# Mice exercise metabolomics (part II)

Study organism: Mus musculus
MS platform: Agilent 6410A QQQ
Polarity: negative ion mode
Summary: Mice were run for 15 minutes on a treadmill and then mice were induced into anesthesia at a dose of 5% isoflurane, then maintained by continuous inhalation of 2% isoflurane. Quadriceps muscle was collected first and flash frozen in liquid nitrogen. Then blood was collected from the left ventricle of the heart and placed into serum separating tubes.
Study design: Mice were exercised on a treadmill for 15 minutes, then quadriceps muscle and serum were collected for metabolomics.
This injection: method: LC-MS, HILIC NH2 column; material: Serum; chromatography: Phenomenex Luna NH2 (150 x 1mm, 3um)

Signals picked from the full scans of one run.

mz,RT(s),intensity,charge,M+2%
207.002,83,2.2e3,-,-
230.993,83,1.7e3,-,-
267.095,84,2.1e3,-,-
295.049,84,1.6e3,-,-
387.196,84,1.4e3,-,-
345.156,85,2.2e3,-,-
134.980,85,2.0e3,-,-
283.193,86,1.4e3,-,-
461.263,86,1.2e3,-,-
277.129,87,2.3e3,-,-
305.136,87,1.5e3,-,-
375.183,88,2.2e3,-,-
253.223,88,2.0e3,-,-
187.027,88,1.5e3,-,-
283.086,88,1.3e3,-,-
419.025,88,1.3e3,-,-
449.251,88,1.2e3,-,-
315.164,89,2.0e3,-,-
255.089,89,1.9e3,-,-
133.005,89,1.6e3,-,-
199.066,89,1.3e3,-,-
175.170,89,1.2e3,-,-
391.199,90,2.5e3,-,-
209.073,90,2.4e3,-,-
467.248,90,1.2e3,-,-
396.871,91,1.9e3,1,-
203.100,91,1.8e3,-,-
405.212,91,1.4e3,-,-
419.213,91,1.4e3,-,-
474.849,91,1.4e3,-,-
347.169,92,2.0e3,-,-
335.909,92,1.5e3,-,-
477.252,92,1.4e3,-,-
219.088,92,1.4e3,-,-
445.252,92,1.4e3,-,-
489.271,92,1.3e3,-,-
310.908,92,1.2e3,-,-
225.157,92,1.2e3,-,-
199.175,93,2.2e3,-,-
317.142,93,2.1e3,-,-
359.175,93,1.9e3,-,-
431.223,93,1.6e3,-,-
303.136,93,1.5e3,-,-
477.260,93,1.4e3,-,-
309.095,93,1.2e3,-,-
431.232,94,1.7e3,-,-
307.196,94,1.6e3,-,-
208.942,94,1.4e3,-,-
465.246,94,1.2e3,-,-
247.080,95,2.3e3,-,-
389.192,95,2.2e3,-,-
284.274,95,2.1e3,-,-
407.203,95,1.7e3,-,-
223.040,95,1.7e3,-,-
242.918,95,1.6e3,-,-
337.904,95,1.5e3,-,-
451.232,95,1.5e3,-,-
347.176,96,2.0e3,-,-
417.219,96,1.8e3,-,-
463.243,96,1.5e3,-,-
419.018,96,1.3e3,-,-
483.255,96,1.2e3,-,-
409.205,97,1.4e3,-,-
338.904,97,1.3e3,-,-
1176.232,98,1.7e3,-,-
405.214,98,1.4e3,-,-
318.154,100,1.8e3,-,-
169.094,101,2.0e3,-,-
167.077,101,1.6e3,-,-
475.301,101,1.5e3,-,-
321.147,101,1.5e3,-,-
157.091,102,2.4e3,-,-
139.118,102,1.6e3,-,-
197.085,102,1.4e3,-,-
141.061,102,1.3e3,-,-
291.114,103,2.5e3,-,-
227.133,103,2.4e3,-,-
277.121,103,2.3e3,-,-
181.052,103,1.8e3,-,-
183.109,103,1.7e3,-,-
155.110,103,1.5e3,-,-
377.189,103,1.4e3,-,-
404.236,103,1.2e3,-,-
194.999,104,2.4e3,-,-
213.116,104,2.2e3,-,-
299.111,104,2.0e3,-,-
169.057,104,1.8e3,-,-
255.158,104,1.3e3,-,-
197.127,104,1.3e3,-,-
125.029,104,1.3e3,-,-
141.099,104,1.3e3,-,-
265.056,105,2.4e3,-,-
143.042,105,2.1e3,-,-
97.072,105,1.5e3,-,-
183.071,105,1.3e3,-,-
489.296,105,1.2e3,-,-
432.270,106,2.4e3,-,-
111.088,106,2.3e3,-,-
607.389,106,2.2e3,-,-
87.052,106,2.2e3,-,-
